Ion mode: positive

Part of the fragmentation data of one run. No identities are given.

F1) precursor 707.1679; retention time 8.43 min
mz <- c(308.2822, 308.6911, 419.2467, 673.5996, 692.0294, 703.5104, 704.4838, 705.4283, 705.4940, 707.1682)
rel <- c(12.9, 10.4, 11.4, 10.7, 10.4, 14.2, 19.9, 24.0, 31.5, 100.0)

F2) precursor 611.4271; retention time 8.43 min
mz <- c(123.1296, 329.2285, 347.1567, 423.3652, 424.3661, 590.5013, 608.4402, 609.3239, 609.3764, 611.4218)
rel <- c(8.0, 14.5, 13.1, 17.3, 8.8, 8.6, 8.0, 15.9, 100.0, 28.4)

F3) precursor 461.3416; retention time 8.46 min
mz <- c(136.0186, 179.1864, 191.1820, 207.1003, 371.3359, 421.0016, 442.3738, 444.3235, 459.3469, 461.3381)
rel <- c(6.8, 7.0, 8.1, 8.1, 9.2, 7.0, 12.2, 13.0, 9.7, 100.0)

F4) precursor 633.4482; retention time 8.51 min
mz <- c(291.1495, 610.8564, 630.1895, 630.4352, 630.4922, 631.3436, 631.3732, 631.4218, 631.4609, 633.4537)
rel <- c(12.2, 11.0, 12.2, 15.8, 10.7, 14.0, 10.7, 12.5, 24.4, 100.0)

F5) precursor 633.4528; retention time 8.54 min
mz <- c(119.0841, 175.1422, 192.0733, 233.1390, 247.1051, 454.4488, 631.2720, 631.3566, 631.4601, 633.4486)
rel <- c(9.1, 8.8, 13.1, 11.9, 8.8, 9.4, 10.2, 39.2, 17.6, 100.0)

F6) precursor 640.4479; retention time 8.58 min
mz <- c(123.1163, 172.1080, 203.1625, 223.1241, 413.2654, 445.3193, 465.3036, 637.4505, 638.4646, 640.4423)
rel <- c(9.8, 12.5, 9.8, 10.1, 11.9, 9.1, 9.1, 33.5, 26.2, 100.0)

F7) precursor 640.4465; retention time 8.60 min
mz <- c(97.0676, 185.1298, 225.1580, 272.1919, 355.2871, 411.3578, 637.4401, 638.4806, 638.5209, 640.4462)
rel <- c(6.5, 5.6, 6.0, 5.5, 5.5, 11.6, 16.7, 7.5, 7.7, 100.0)

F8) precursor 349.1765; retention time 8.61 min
mz <- c(184.8854, 209.0642, 219.2110, 263.1522, 291.0099, 295.2432, 299.1601, 313.2068, 347.1273, 347.1747)
rel <- c(50.0, 61.9, 52.4, 54.8, 66.6, 73.8, 54.8, 50.0, 76.2, 100.0)

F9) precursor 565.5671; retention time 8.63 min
mz <- c(203.0506, 282.2825, 299.3080, 309.3200, 310.3118, 311.3101, 327.3347, 411.3617, 563.4218, 565.5691)
rel <- c(14.3, 49.8, 25.6, 14.7, 40.3, 24.6, 29.3, 12.3, 24.2, 100.0)

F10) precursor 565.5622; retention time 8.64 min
mz <- c(281.2895, 282.2779, 299.3133, 309.3294, 310.3127, 311.3165, 563.3652, 563.4049, 563.4511, 565.5674)
rel <- c(12.8, 18.6, 14.9, 19.4, 50.5, 12.0, 27.0, 13.6, 13.1, 100.0)

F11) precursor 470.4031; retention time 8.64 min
mz <- c(147.1187, 185.1332, 215.1439, 217.1922, 235.2432, 394.3585, 411.3624, 429.3740, 430.3835, 447.3788)
rel <- c(7.1, 7.0, 11.2, 6.8, 9.0, 7.3, 18.5, 100.0, 18.0, 8.3)

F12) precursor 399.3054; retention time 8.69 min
mz <- c(115.9756, 133.0996, 135.1162, 147.1156, 203.0502, 312.9828, 354.1969, 378.0079, 379.3049, 399.3066)
rel <- c(8.4, 9.1, 10.1, 10.5, 8.8, 8.8, 9.1, 11.2, 11.5, 100.0)

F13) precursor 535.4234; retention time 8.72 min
mz <- c(98.9822, 101.0490, 101.0708, 102.0761, 117.0663, 198.9090, 282.2815, 340.2373, 533.2626, 533.3712)
rel <- c(11.4, 4.9, 100.0, 4.7, 5.1, 8.5, 9.9, 5.3, 7.4, 11.0)

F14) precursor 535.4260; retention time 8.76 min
mz <- c(101.0705, 113.1291, 129.0573, 193.1586, 282.2813, 298.2812, 342.2711, 435.2243, 533.3934, 533.4980)
rel <- c(100.0, 11.3, 7.2, 9.7, 8.4, 10.7, 7.9, 7.9, 10.7, 8.4)

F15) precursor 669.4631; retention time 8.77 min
mz <- c(115.1144, 124.0888, 214.1359, 235.1269, 282.6942, 666.6867, 667.3470, 667.4658, 667.5095, 669.4594)
rel <- c(12.7, 10.4, 10.4, 11.0, 12.4, 17.6, 11.8, 13.3, 20.5, 100.0)

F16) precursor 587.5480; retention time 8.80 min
mz <- c(114.0750, 150.0891, 190.9020, 282.2810, 310.3096, 402.3122, 411.3680, 412.3685, 585.4540, 587.5518)
rel <- c(7.5, 8.3, 9.7, 21.9, 10.9, 7.8, 31.8, 9.0, 22.1, 100.0)

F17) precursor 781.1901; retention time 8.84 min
mz <- c(115.0751, 175.1262, 233.1749, 357.0656, 372.1016, 373.1010, 446.1166, 455.3144, 577.7093, 781.1834)
rel <- c(17.0, 18.4, 19.9, 16.3, 50.0, 15.2, 17.7, 16.3, 12.4, 100.0)

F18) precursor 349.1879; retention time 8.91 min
mz <- c(154.0626, 204.1317, 272.1223, 278.1520, 280.1358, 346.1365, 347.1339, 347.1590, 347.1998)
rel <- c(83.3, 66.7, 73.4, 86.7, 63.3, 63.3, 60.0, 60.0, 100.0)

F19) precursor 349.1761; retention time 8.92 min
mz <- c(151.0508, 181.0831, 252.0221, 290.2334, 293.1339, 347.1691, 347.2052)
rel <- c(79.0, 52.6, 60.5, 100.0, 68.4, 89.5, 73.7)

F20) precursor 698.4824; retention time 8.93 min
mz <- c(90.9768, 95.0852, 130.0988, 137.1040, 293.2014, 648.3201, 676.6512, 679.5573, 696.5027, 698.4852)
rel <- c(6.2, 5.6, 6.0, 6.4, 5.8, 5.8, 6.4, 5.8, 11.8, 100.0)

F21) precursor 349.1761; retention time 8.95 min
mz <- c(81.0718, 162.1043, 173.1292, 181.1456, 209.0754, 235.0952, 275.0876, 332.0982, 347.1292, 347.1739)
rel <- c(84.9, 81.9, 60.6, 93.9, 69.7, 100.0, 93.9, 75.8, 69.7, 60.6)

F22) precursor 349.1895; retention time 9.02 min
mz <- c(93.0700, 129.0707, 180.8755, 208.1457, 220.0777, 247.0879, 254.0298, 330.1627, 347.1053, 349.1862)
rel <- c(11.5, 7.7, 4.1, 6.5, 4.6, 7.5, 5.0, 3.8, 5.0, 100.0)

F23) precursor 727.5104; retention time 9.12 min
mz <- c(115.0696, 157.1202, 175.1352, 215.1404, 265.1631, 271.1882, 330.2366, 372.1384, 389.7836, 727.5064)
rel <- c(14.6, 25.1, 20.5, 15.5, 15.5, 14.2, 16.4, 16.4, 14.6, 100.0)

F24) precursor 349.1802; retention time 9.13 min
mz <- c(109.0993, 216.9093, 276.1434, 293.2036, 347.2505, 349.1834)
rel <- c(5.9, 4.8, 4.2, 7.4, 4.2, 100.0)

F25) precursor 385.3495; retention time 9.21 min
mz <- c(97.9750, 109.0637, 175.1447, 215.0269, 301.2583, 338.3501, 368.3303, 377.2805, 383.2798, 385.3442)
rel <- c(10.1, 10.7, 8.5, 12.3, 8.8, 12.9, 8.5, 8.5, 15.1, 100.0)

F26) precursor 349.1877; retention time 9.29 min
mz <- c(185.8862, 193.1275, 233.0685, 335.2107, 347.1787, 347.2077, 349.1873)
rel <- c(6.6, 4.3, 5.1, 4.5, 7.6, 5.6, 100.0)

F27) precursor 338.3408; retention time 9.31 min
mz <- c(111.1158, 165.1704, 170.1454, 212.1963, 219.2156, 277.2138, 282.2764, 303.3047, 321.3103, 338.3419)
rel <- c(9.0, 10.4, 10.4, 12.5, 9.4, 14.9, 14.6, 13.2, 17.0, 100.0)

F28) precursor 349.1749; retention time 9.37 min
mz <- c(103.0166, 117.0922, 119.0844, 249.1476, 282.8188, 305.1314, 333.2182, 347.1753)
rel <- c(88.9, 100.0, 70.3, 70.3, 62.9, 59.2, 77.8, 92.6)

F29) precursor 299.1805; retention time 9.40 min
mz <- c(91.0569, 129.9840, 133.0999, 169.1223, 221.1310, 242.1079, 272.0629, 284.0645, 297.1291, 299.1827)
rel <- c(9.8, 7.4, 7.8, 10.8, 10.5, 7.8, 12.2, 11.5, 8.1, 100.0)

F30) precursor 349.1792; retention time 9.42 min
mz <- c(89.0591, 118.9618, 156.0674, 223.1280, 238.1066, 303.1439, 305.1310, 308.0967, 347.1839, 349.1834)
rel <- c(3.3, 2.6, 3.0, 2.3, 2.4, 2.7, 3.0, 2.7, 3.9, 100.0)

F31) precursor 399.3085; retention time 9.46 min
mz <- c(117.9595, 137.0898, 149.9783, 151.0935, 179.0625, 211.0928, 233.1221, 397.1687, 397.2919, 399.3051)
rel <- c(9.1, 8.4, 7.5, 6.7, 6.9, 7.1, 7.1, 9.7, 22.6, 100.0)

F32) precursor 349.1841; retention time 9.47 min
mz <- c(116.9892, 135.1170, 251.1983, 346.9974, 347.1768, 349.1855)
rel <- c(3.6, 5.5, 3.6, 3.1, 8.3, 100.0)

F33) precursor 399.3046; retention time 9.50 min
mz <- c(74.9384, 115.9620, 135.0025, 147.1042, 162.9074, 353.8497, 377.9992, 380.0017, 397.1841, 399.3102)
rel <- c(11.1, 10.8, 9.8, 7.9, 9.2, 8.2, 9.5, 15.4, 25.9, 100.0)

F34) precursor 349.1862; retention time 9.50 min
mz <- c(177.0907, 217.1202, 225.0699, 258.1455, 290.1419, 291.1159, 331.1870, 333.1983, 347.2077, 349.1845)
rel <- c(2.8, 2.5, 3.6, 2.9, 2.5, 2.9, 3.3, 2.9, 2.3, 100.0)

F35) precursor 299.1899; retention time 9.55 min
mz <- c(111.1166, 173.0397, 228.1037, 241.1597, 253.2062, 269.0437, 283.1799, 283.2654, 284.0726, 285.0620)
rel <- c(74.2, 67.8, 51.6, 58.1, 67.8, 67.8, 100.0, 54.9, 51.6, 74.2)

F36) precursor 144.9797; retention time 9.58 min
mz <- c(103.9535, 121.9662, 122.0328, 123.9639, 131.9585, 144.9804)
rel <- c(5.9, 100.0, 5.9, 3.9, 20.6, 43.3)

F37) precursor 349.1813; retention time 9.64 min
mz <- c(223.1985, 291.1500, 347.1737, 347.2588, 349.1814)
rel <- c(3.6, 3.1, 13.9, 2.6, 100.0)

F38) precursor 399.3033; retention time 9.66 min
mz <- c(80.9257, 133.9791, 233.0739, 253.0361, 267.1151, 293.1788, 293.3589, 316.3601, 378.0186, 397.2989)
rel <- c(58.2, 47.3, 58.2, 45.5, 61.8, 54.6, 56.4, 47.3, 100.0, 87.3)

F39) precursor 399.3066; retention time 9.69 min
mz <- c(116.9705, 117.9579, 187.9545, 264.0146, 271.9319, 279.0765, 357.9926, 368.0154, 397.2903, 399.3084)
rel <- c(6.6, 6.4, 7.6, 5.8, 5.8, 5.2, 6.8, 6.6, 5.6, 100.0)

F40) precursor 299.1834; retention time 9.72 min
mz <- c(79.0548, 90.9760, 167.9961, 206.9673, 217.1223, 284.0669, 297.1517, 297.2448, 297.2859, 299.1826)
rel <- c(5.4, 7.3, 6.0, 5.0, 5.4, 12.4, 9.3, 5.4, 5.8, 100.0)

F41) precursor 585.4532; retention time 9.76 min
mz <- c(80.9482, 89.0598, 147.1205, 161.1188, 190.9064, 217.1038, 296.0971, 303.9470, 583.3500, 585.4504)
rel <- c(14.1, 9.8, 8.5, 9.0, 16.0, 12.0, 8.8, 9.0, 8.5, 100.0)

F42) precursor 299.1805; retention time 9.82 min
mz <- c(90.9734, 133.0777, 170.0289, 216.0735, 238.1374, 251.9082, 263.0935, 284.0695, 297.1932, 299.1838)
rel <- c(6.6, 8.6, 7.5, 6.6, 6.9, 7.2, 6.6, 6.9, 6.9, 100.0)

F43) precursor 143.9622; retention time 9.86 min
mz <- c(102.9566, 103.9560, 114.9558, 121.9655, 123.9655, 131.9605, 132.9683)
rel <- c(6.9, 7.2, 11.7, 100.0, 4.8, 35.9, 7.5)

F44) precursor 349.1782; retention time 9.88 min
mz <- c(136.9142, 165.0882, 174.9767, 289.2226, 303.0905, 308.0993, 312.7748, 326.8869, 330.9671, 347.1771)
rel <- c(100.0, 80.0, 70.0, 96.7, 73.4, 96.7, 70.0, 76.7, 80.0, 90.0)

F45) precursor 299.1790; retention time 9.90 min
mz <- c(97.0986, 130.0685, 132.0726, 137.1314, 170.9767, 173.0800, 227.1211, 253.1864, 283.1706, 299.1810)
rel <- c(5.4, 5.4, 7.2, 6.2, 6.4, 6.4, 5.6, 9.9, 13.7, 100.0)

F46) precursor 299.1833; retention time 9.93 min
mz <- c(129.9846, 133.0069, 185.9992, 225.1265, 252.8730, 253.1742, 259.9000, 278.9087, 284.0650, 299.1829)
rel <- c(7.3, 5.0, 6.3, 10.1, 6.5, 5.0, 5.9, 6.7, 18.0, 100.0)

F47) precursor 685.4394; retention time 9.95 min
mz <- c(125.0272, 158.0929, 188.9009, 209.0930, 502.1381, 503.7949, 682.0032, 683.0153, 683.3737, 685.4442)
rel <- c(11.9, 11.5, 10.5, 10.5, 13.2, 11.2, 11.2, 19.0, 11.2, 100.0)

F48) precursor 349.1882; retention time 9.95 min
mz <- c(221.1219, 236.8910, 246.9501, 291.1255, 304.1978, 308.1154, 308.8993, 313.0130, 347.1716, 349.1855)
rel <- c(4.1, 3.7, 4.5, 4.5, 3.7, 5.8, 4.7, 4.1, 5.8, 100.0)

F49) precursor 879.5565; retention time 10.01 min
mz <- c(217.1055, 219.1174, 431.0204, 472.8408, 554.3651, 783.5564, 822.2172, 822.9189, 875.9667, 876.6429)
rel <- c(100.0, 7.2, 7.8, 8.2, 7.4, 6.6, 7.8, 6.4, 15.6, 5.6)

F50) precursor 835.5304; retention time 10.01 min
mz <- c(173.0777, 174.0806, 282.8392, 313.1995, 360.2458, 635.1663, 649.4481, 685.4399, 783.5544, 833.0826)
rel <- c(100.0, 10.9, 4.0, 4.1, 4.1, 4.2, 4.1, 5.3, 5.1, 5.5)

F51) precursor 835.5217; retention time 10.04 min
mz <- c(173.0478, 173.0784, 174.0844, 378.4637, 386.8142, 685.4473, 773.0432, 802.9628, 812.5173, 831.6862)
rel <- c(5.3, 100.0, 18.8, 7.1, 4.6, 6.8, 5.2, 4.5, 4.5, 4.8)

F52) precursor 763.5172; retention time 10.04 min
mz <- c(101.0722, 163.0025, 283.0592, 295.2012, 377.2533, 380.2485, 448.9643, 473.9774, 756.9382, 760.9871)
rel <- c(100.0, 6.2, 5.7, 5.9, 6.1, 7.6, 8.1, 11.2, 6.2, 5.9)

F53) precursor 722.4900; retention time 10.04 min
mz <- c(383.1440, 439.2088, 495.2787, 551.3250, 607.3821, 663.4539, 664.4493, 685.4370, 686.4357, 719.4069)
rel <- c(4.0, 4.7, 3.3, 10.1, 5.7, 10.8, 9.1, 100.0, 27.5, 5.1)

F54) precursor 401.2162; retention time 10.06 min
mz <- c(115.9644, 117.9575, 352.6759, 353.1797, 354.1885, 377.9971, 378.9991, 387.0008, 399.3092, 401.2119)
rel <- c(20.6, 22.3, 39.4, 38.0, 15.9, 46.7, 24.9, 16.5, 100.0, 14.8)

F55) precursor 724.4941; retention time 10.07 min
mz <- c(439.2055, 495.2699, 551.3345, 607.3960, 608.3959, 663.4565, 664.4609, 685.4348, 686.4391, 687.4388)
rel <- c(3.0, 6.6, 3.1, 6.4, 3.8, 8.7, 7.3, 100.0, 48.4, 12.1)

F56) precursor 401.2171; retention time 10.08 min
mz <- c(115.9625, 131.0905, 236.9808, 262.0527, 352.6789, 353.1814, 368.0016, 399.2109, 399.2652, 399.3073)
rel <- c(17.9, 13.3, 11.0, 13.3, 18.2, 34.7, 22.4, 15.9, 19.2, 100.0)

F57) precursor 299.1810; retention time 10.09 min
mz <- c(117.9596, 133.0865, 149.9722, 214.0177, 244.9709, 281.1617, 284.0659, 299.1833)
rel <- c(5.4, 7.2, 6.4, 5.7, 4.9, 5.9, 5.1, 100.0)

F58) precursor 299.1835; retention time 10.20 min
mz <- c(80.9483, 173.0780, 186.9049, 191.1371, 201.0177, 215.0338, 227.0723, 275.9050, 283.1626, 299.1808)
rel <- c(7.8, 7.5, 6.0, 6.0, 7.2, 7.5, 6.6, 6.6, 13.0, 100.0)

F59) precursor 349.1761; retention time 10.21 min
mz <- c(134.9955, 207.0959, 277.1398, 281.1441, 291.0775, 291.1662, 311.1945, 331.1863, 333.2049, 347.1768)
rel <- c(42.8, 27.1, 38.6, 75.7, 35.7, 27.1, 34.3, 37.1, 35.7, 100.0)

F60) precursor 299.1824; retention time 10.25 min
mz <- c(80.9491, 115.9729, 125.1266, 137.9965, 170.1120, 232.9770, 241.0674, 253.1910, 276.9617, 299.1845)
rel <- c(4.2, 7.8, 4.2, 4.9, 5.1, 4.0, 4.6, 4.7, 6.3, 100.0)

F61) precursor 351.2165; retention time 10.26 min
mz <- c(115.9612, 173.0757, 216.9294, 218.0200, 230.9450, 265.1176, 283.1481, 330.9935, 349.1844, 349.2703)
rel <- c(6.4, 7.7, 5.4, 6.4, 5.4, 5.7, 8.0, 5.9, 100.0, 5.4)

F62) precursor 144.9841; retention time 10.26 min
mz <- c(103.9558, 114.9557, 121.9662, 122.1154, 122.9653, 123.9686, 131.9631, 132.9702, 134.9581, 144.9832)
rel <- c(4.7, 3.9, 100.0, 4.1, 8.5, 2.8, 14.6, 5.0, 2.8, 42.1)

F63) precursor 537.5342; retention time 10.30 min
mz <- c(203.0598, 237.1091, 281.2933, 282.2810, 283.2787, 299.2937, 299.3177, 336.8008, 535.4343, 537.5389)
rel <- c(11.9, 12.9, 39.1, 100.0, 23.2, 17.9, 18.9, 11.9, 11.6, 80.8)

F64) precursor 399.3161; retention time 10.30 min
mz <- c(87.0516, 107.0302, 115.9651, 117.9607, 137.0561, 245.1092, 311.9874, 379.2321, 397.1832, 397.2921)
rel <- c(40.0, 38.7, 100.0, 48.7, 58.7, 37.5, 45.0, 45.0, 73.8, 46.2)

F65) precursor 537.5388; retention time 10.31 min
mz <- c(178.9861, 192.9056, 281.2935, 282.2772, 283.2885, 299.3019, 305.7504, 535.2603, 535.3204, 537.5374)
rel <- c(6.0, 6.7, 13.5, 76.5, 21.1, 25.1, 6.2, 6.9, 11.6, 100.0)

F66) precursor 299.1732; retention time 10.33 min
mz <- c(135.0093, 143.0976, 217.1059, 228.0775, 253.0945, 266.1332, 285.0726, 297.1612, 297.2362, 297.3103)
rel <- c(45.1, 56.9, 47.1, 60.8, 64.7, 54.9, 51.0, 100.0, 54.9, 47.1)

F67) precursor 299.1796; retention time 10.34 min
mz <- c(90.9596, 127.0750, 184.8940, 201.0508, 233.0755, 253.1626, 253.1888, 254.0182, 261.0695, 297.1725)
rel <- c(60.0, 93.3, 56.7, 73.3, 56.7, 56.7, 100.0, 70.0, 76.7, 56.7)

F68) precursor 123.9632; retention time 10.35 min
mz <- c(83.0599, 107.0625)
rel <- c(100.0, 100.0)

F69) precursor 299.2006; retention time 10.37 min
mz <- c(123.0536, 131.0805, 132.9616, 132.9899, 173.0748, 177.0932, 196.0009, 240.1083, 253.0302, 297.1800)
rel <- c(100.0, 70.7, 97.5, 46.3, 92.7, 65.8, 73.2, 56.1, 56.1, 63.4)

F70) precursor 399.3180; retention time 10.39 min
mz <- c(115.9599, 148.9606, 261.1111, 311.2941, 312.1577, 339.1272, 377.0496, 378.0018, 393.9554, 397.3105)
rel <- c(79.0, 45.6, 61.4, 49.1, 50.9, 45.6, 50.9, 100.0, 52.6, 79.0)

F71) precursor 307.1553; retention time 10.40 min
mz <- c(90.9723, 90.9896, 132.9869, 179.1018, 203.0744, 210.9654, 272.0211, 305.1581, 305.3060, 307.1532)
rel <- c(2.3, 1.6, 2.1, 2.3, 2.1, 1.7, 3.3, 100.0, 1.9, 9.9)

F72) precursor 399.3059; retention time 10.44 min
mz <- c(115.9632, 117.9602, 123.0805, 133.9734, 190.9012, 289.0450, 367.9934, 397.2981, 397.3273, 399.3083)
rel <- c(16.0, 9.0, 9.8, 19.9, 9.0, 11.2, 17.6, 18.6, 9.3, 100.0)

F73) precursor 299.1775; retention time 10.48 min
mz <- c(129.9898, 191.0310, 215.9642, 253.1626, 255.0479, 266.8177, 283.1649, 297.1292, 297.2400)
rel <- c(100.0, 33.9, 48.2, 41.1, 33.9, 35.7, 41.1, 30.4, 66.1)

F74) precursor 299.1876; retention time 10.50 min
mz <- c(90.9768, 185.0861, 190.8993, 231.0683, 232.0718, 232.0990, 258.8978, 284.0743, 295.9878, 299.1841)
rel <- c(6.3, 7.8, 6.3, 6.1, 6.3, 5.8, 10.4, 5.8, 6.1, 100.0)
